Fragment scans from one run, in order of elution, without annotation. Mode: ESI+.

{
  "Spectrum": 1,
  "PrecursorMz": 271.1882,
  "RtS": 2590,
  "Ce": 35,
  "mz": [104.013,141.895,159.986,171.896,173.864,178.202,179.216,206.015,211.115,211.867,215.154,226.899,229.289,242.060,254.247],
  "intensity": [146,142,164,97,171,309,75,90,93,386,105,111,472,999,521]
}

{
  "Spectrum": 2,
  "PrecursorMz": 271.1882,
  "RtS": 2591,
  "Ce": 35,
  "mz": [161.097,165.196,201.018,204.179,206.148,210.132,212.145,213.056,215.199,224.280,229.014,242.114,242.936,243.958],
  "intensity": [240,345,107,422,254,216,581,605,267,86,146,999,247,178]
}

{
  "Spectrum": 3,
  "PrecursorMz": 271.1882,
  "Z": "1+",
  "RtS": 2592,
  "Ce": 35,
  "mz": [133.098,178.123,179.081,196.913,206.099,225.214,230.168,230.937,238.276,242.000,243.998,253.110,254.075],
  "intensity": [91,70,409,106,199,585,118,70,316,794,305,999,373]
}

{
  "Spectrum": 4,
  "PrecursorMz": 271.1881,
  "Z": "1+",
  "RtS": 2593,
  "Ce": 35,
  "mz": [134.099,189.044,204.187,206.177,207.188,212.101,215.021,229.114,229.977,230.898,241.847,248.225],
  "intensity": [107,360,354,277,103,78,173,281,315,121,999,200]
}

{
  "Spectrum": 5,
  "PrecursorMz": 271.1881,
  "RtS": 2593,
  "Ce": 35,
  "mz": [157.156,177.183,177.891,190.042,206.245,211.017,212.074,213.193,229.100,229.915,241.997,243.240,251.265,253.217],
  "intensity": [46,179,47,144,94,145,183,68,139,445,999,154,72,284]
}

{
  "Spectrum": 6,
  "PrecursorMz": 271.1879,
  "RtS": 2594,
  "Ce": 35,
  "mz": [167.985,171.087,178.166,206.124,238.089,241.975,243.126,252.161,253.318,254.213,260.864],
  "intensity": [197,106,455,328,283,653,209,78,80,561,999]
}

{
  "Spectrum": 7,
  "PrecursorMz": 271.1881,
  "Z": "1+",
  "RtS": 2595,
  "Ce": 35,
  "mz": [155.118,159.025,168.915,204.046,211.155,229.246,229.859,230.936,241.942,242.918,244.284,252.141],
  "intensity": [195,221,95,932,181,130,88,233,999,253,197,70]
}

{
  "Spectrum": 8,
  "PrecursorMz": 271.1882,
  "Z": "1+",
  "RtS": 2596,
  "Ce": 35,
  "mz": [125.033,141.063,182.990,203.988,207.982,211.214,213.107,215.137,226.876,230.203,230.968,240.902,242.206,244.224,246.802,247.901],
  "intensity": [344,66,225,454,172,552,549,106,305,756,83,999,165,91,313,139]
}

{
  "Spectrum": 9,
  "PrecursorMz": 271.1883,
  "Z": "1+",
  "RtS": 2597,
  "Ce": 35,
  "mz": [151.180,165.142,203.939,206.104,230.018,242.082,242.985,243.996,250.780,253.209],
  "intensity": [352,109,439,501,316,999,541,93,567,102]
}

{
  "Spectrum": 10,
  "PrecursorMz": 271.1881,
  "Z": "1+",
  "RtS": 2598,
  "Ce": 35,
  "mz": [195.234,201.879,206.072,206.973,227.009,229.058,231.247,241.937,243.018,252.268,254.016,262.231],
  "intensity": [380,650,274,938,163,275,872,999,191,353,415,929]
}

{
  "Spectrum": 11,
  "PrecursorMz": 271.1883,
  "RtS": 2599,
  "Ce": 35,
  "mz": [165.932,167.813,169.152,170.128,193.180,197.049,203.919,206.059,216.198,230.190,232.247,240.260,241.923,243.107,243.902,246.862,247.956,252.018,252.825],
  "intensity": [44,245,183,128,67,112,415,73,103,80,105,193,999,167,309,144,93,79,68]
}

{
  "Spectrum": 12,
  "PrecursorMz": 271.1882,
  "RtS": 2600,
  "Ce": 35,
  "mz": [132.887,165.124,166.167,168.108,168.997,176.065,177.929,196.141,201.237,204.117,206.078,236.145,241.918,252.109,253.226],
  "intensity": [487,149,330,202,191,843,349,190,158,485,548,181,999,85,150]
}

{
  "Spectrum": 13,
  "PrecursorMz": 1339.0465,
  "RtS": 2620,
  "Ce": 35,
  "mz": [583.441,609.314,610.352,611.409,728.643,810.782,829.645,857.245,891.670,893.586,938.953,986.218,994.616,995.487,1078.089,1081.403,1085.562,1102.665,1176.698,1181.887,1221.860,1243.813,1268.525,1273.642,1285.276,1288.419,1289.548,1290.545,1292.700,1299.749,1300.883,1301.671,1302.443,1303.875,1304.629,1308.641],
  "intensity": [176,999,242,189,149,407,221,183,242,172,427,137,153,240,153,260,191,147,349,154,146,187,143,143,190,247,137,152,174,474,659,285,201,257,180,243]
}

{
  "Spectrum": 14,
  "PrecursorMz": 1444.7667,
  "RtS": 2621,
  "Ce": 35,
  "mz": [609.366,908.816,1064.819,1073.531,1093.426,1097.363,1115.012,1129.232,1176.560,1181.143,1262.403,1265.579,1308.810,1315.263,1323.056,1325.041,1371.513,1372.748,1375.166,1378.265,1380.965,1393.629,1395.679,1398.124,1402.714,1404.416,1405.218,1405.986,1406.598,1407.437,1408.167,1410.496,1411.549,1414.885,1416.069,1425.125],
  "intensity": [198,239,177,205,185,177,165,264,162,159,435,154,209,190,244,302,639,297,302,209,361,180,325,163,178,226,254,441,244,999,182,165,392,447,201,159]
}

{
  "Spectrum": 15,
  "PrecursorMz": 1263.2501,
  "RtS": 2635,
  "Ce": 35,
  "mz": [609.806,802.642,810.337,811.066,812.015,821.219,829.786,831.514,834.494,838.256,838.986,840.073,847.968,857.906,875.290,999.892,1090.282,1101.438,1123.934,1165.332,1175.342,1176.457,1177.414,1178.393,1189.694,1197.310,1198.122,1198.825,1201.375,1217.010,1222.615,1225.188,1225.926,1226.637,1228.134,1245.255],
  "intensity": [87,76,939,999,142,83,374,121,74,92,80,94,116,106,91,84,121,88,86,109,91,225,227,175,145,74,87,73,78,90,86,273,161,136,93,173]
}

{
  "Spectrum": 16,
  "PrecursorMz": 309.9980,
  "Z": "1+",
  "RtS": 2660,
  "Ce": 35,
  "mz": [175.026,202.014,208.167,209.222,243.998,245.051,265.958,266.957,280.010,281.090],
  "intensity": [114,305,74,113,907,235,628,42,999,123]
}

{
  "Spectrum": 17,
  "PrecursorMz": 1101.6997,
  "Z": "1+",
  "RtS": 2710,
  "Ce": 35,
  "mz": [339.198,485.207,486.182,536.115,607.353,647.295,648.330,665.290,666.263,891.302,892.360,970.390,1043.420,1044.404,1083.537,1084.681],
  "intensity": [48,123,83,50,99,181,72,999,277,74,146,46,398,98,239,126]
}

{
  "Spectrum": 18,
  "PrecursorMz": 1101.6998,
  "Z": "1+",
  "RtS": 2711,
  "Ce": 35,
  "mz": [485.291,486.268,607.256,647.236,648.373,665.248,666.276,745.345,834.387,859.411,891.488,892.409,1043.442,1044.412,1083.465,1084.650],
  "intensity": [118,88,114,171,82,999,228,41,45,44,81,123,359,71,214,125]
}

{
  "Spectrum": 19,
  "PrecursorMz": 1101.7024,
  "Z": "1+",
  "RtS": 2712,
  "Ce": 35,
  "mz": [339.202,485.274,486.246,504.246,607.286,647.220,648.426,665.235,666.323,745.455,834.155,891.649,892.411,1043.383,1044.591,1083.536,1084.657],
  "intensity": [44,121,108,53,68,211,91,999,291,46,50,77,141,335,47,230,137]
}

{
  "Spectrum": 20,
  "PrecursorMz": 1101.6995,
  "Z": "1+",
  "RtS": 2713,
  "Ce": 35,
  "mz": [339.220,485.259,486.204,607.267,647.277,648.308,665.264,666.289,834.298,859.352,892.168,893.342,1043.455,1044.511,1083.521,1084.684],
  "intensity": [66,147,109,91,243,88,999,320,47,53,163,49,290,73,264,141]
}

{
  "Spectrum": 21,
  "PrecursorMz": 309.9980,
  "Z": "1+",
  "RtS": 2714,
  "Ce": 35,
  "mz": [175.050,201.996,208.117,209.206,243.991,245.021,265.970,267.067,279.986,281.035],
  "intensity": [107,321,91,139,988,272,643,45,999,112]
}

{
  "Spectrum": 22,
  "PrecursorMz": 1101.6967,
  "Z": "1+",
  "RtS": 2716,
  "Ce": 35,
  "mz": [339.156,485.263,486.308,607.217,632.304,647.183,648.254,665.313,666.267,834.019,859.281,892.400,1043.422,1044.584,1083.530,1084.727],
  "intensity": [68,145,86,107,63,169,52,999,268,59,46,163,423,68,268,89]
}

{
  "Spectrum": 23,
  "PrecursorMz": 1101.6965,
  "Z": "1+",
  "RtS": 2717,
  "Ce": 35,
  "mz": [339.193,485.322,486.240,607.304,647.249,648.289,665.255,666.315,667.336,745.446,859.627,891.349,892.427,893.433,1043.441,1044.490,1083.533,1084.623],
  "intensity": [46,127,117,112,154,69,999,380,57,53,40,43,145,62,370,220,176,147]
}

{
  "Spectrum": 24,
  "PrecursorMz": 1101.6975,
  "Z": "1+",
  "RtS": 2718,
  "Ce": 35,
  "mz": [339.281,485.308,486.253,504.198,607.326,647.250,648.334,665.240,666.249,834.219,891.539,892.431,1043.405,1044.465,1083.494,1084.526],
  "intensity": [49,120,110,44,92,202,49,999,236,54,40,108,323,60,258,137]
}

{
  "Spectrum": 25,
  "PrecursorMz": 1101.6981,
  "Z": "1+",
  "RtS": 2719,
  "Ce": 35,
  "mz": [485.270,486.366,607.272,647.265,648.328,665.249,666.247,667.348,745.359,834.176,859.500,891.476,892.378,893.358,970.620,1043.392,1044.374,1083.527,1084.526],
  "intensity": [104,102,69,212,99,999,280,44,49,65,41,51,98,54,54,374,208,144,136]
}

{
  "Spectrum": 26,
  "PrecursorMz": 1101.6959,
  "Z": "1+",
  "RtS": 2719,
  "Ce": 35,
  "mz": [339.205,485.268,486.259,607.227,647.240,648.273,665.235,666.353,745.227,891.439,892.352,1043.395,1044.460,1083.591,1084.766],
  "intensity": [56,111,82,95,216,55,999,235,49,43,128,358,80,217,107]
}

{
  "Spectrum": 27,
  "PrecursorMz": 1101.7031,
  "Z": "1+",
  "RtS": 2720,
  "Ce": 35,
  "mz": [339.169,485.360,486.353,504.355,607.278,632.396,647.211,648.300,665.275,666.371,745.304,834.225,891.487,892.429,1043.481,1044.578,1083.610,1084.692],
  "intensity": [62,165,115,59,102,50,270,72,999,269,53,54,56,97,335,51,255,113]
}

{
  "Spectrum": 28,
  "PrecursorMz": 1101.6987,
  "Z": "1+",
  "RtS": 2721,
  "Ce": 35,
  "mz": [339.246,485.263,486.190,504.294,607.254,647.251,648.244,665.247,666.357,834.371,891.406,892.337,1043.394,1044.522,1082.958,1083.610,1084.672],
  "intensity": [49,125,100,42,95,191,65,999,256,52,41,155,388,68,45,247,113]
}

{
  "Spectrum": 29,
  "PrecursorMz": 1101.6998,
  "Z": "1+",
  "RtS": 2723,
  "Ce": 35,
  "mz": [485.272,486.329,504.243,607.385,647.294,648.363,665.272,666.304,891.641,892.499,1043.394,1044.341,1083.561,1084.654],
  "intensity": [123,108,41,103,214,70,999,287,65,146,320,53,229,104]
}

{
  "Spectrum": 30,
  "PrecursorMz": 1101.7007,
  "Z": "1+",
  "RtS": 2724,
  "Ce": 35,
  "mz": [339.216,485.252,486.309,504.343,607.206,608.346,632.280,647.178,648.412,665.274,666.220,745.387,834.285,892.351,1043.454,1044.569,1083.540,1084.599],
  "intensity": [60,131,88,44,84,46,60,215,89,999,304,47,51,156,404,98,199,128]
}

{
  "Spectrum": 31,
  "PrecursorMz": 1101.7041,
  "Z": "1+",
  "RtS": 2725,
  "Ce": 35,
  "mz": [339.180,485.267,486.310,607.266,632.254,647.346,648.256,665.220,666.272,745.432,891.659,892.500,1043.443,1044.506,1083.576,1084.580],
  "intensity": [67,111,151,139,54,229,65,999,272,44,72,163,418,82,306,134]
}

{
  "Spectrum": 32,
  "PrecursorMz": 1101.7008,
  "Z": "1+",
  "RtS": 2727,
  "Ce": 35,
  "mz": [339.099,485.249,486.264,504.283,607.259,647.196,648.280,665.276,666.375,745.324,859.355,891.620,892.358,1043.392,1044.571,1083.599,1084.719],
  "intensity": [50,131,86,41,94,211,56,999,222,45,44,55,137,344,53,230,113]
}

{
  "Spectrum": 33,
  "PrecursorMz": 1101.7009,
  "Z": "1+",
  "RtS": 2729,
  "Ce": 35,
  "mz": [339.117,485.237,486.261,607.387,632.255,647.306,648.375,665.281,666.268,745.139,834.312,892.319,1043.353,1044.457,1083.550,1084.557],
  "intensity": [61,153,97,88,46,210,64,999,299,55,60,142,317,90,285,101]
}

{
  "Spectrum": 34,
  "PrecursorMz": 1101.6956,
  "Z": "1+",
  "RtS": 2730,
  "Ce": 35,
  "mz": [339.150,485.225,486.161,504.241,607.273,647.259,648.263,665.295,666.366,859.389,891.394,892.338,1043.372,1044.403,1083.575,1084.685],
  "intensity": [45,133,72,60,71,237,73,999,211,45,40,140,304,78,256,112]
}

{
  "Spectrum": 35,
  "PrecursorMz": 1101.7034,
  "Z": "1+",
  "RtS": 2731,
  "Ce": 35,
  "mz": [339.152,391.191,485.290,486.369,504.281,607.270,632.328,647.295,648.252,665.218,666.248,859.423,891.293,892.333,1043.337,1044.487,1083.523,1084.741],
  "intensity": [40,44,135,93,40,117,43,197,59,999,251,43,49,133,397,75,284,108]
}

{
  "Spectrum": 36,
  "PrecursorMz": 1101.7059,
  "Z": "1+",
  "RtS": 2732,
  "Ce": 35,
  "mz": [339.195,485.278,486.219,536.155,607.271,647.267,648.293,665.246,666.353,891.560,892.438,1043.343,1044.471,1083.592,1084.494],
  "intensity": [52,125,88,42,89,232,45,999,217,72,107,284,57,215,96]
}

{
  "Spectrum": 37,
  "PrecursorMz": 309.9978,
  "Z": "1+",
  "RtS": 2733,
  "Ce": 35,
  "mz": [175.065,202.070,208.086,209.153,244.053,245.068,265.933,267.041,279.934,280.939],
  "intensity": [113,290,78,98,897,256,624,47,999,120]
}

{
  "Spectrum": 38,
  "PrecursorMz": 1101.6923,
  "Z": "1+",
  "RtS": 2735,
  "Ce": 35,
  "mz": [485.275,486.211,607.271,632.311,647.299,648.246,665.249,666.355,834.333,892.329,1043.435,1044.532,1083.574,1084.650],
  "intensity": [119,92,88,41,223,65,999,250,43,120,284,76,256,121]
}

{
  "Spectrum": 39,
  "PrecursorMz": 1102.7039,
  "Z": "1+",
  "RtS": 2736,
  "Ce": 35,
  "mz": [339.177,485.293,486.247,536.331,607.199,632.222,647.268,648.270,665.220,666.279,667.260,834.237,891.276,892.391,893.280,1043.396,1044.389,1083.684,1084.628,1085.773],
  "intensity": [52,142,106,40,87,53,210,92,999,381,62,54,51,170,63,322,217,197,140,64]
}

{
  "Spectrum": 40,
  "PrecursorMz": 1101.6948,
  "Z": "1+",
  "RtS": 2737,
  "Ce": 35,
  "mz": [485.305,486.301,607.331,647.356,648.337,665.239,666.360,834.195,892.394,1043.392,1044.314,1083.524,1084.609],
  "intensity": [117,82,91,231,76,999,280,48,106,308,77,256,100]
}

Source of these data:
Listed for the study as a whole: Arabidopsis thaliana, blank sample
MS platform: LTQ-FT (Thermo Fisher Scientific)
Sample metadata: tissue: leaf; ecotype: Col-0; genotype: wild-type; organism: Arabidopsis thaliana
Data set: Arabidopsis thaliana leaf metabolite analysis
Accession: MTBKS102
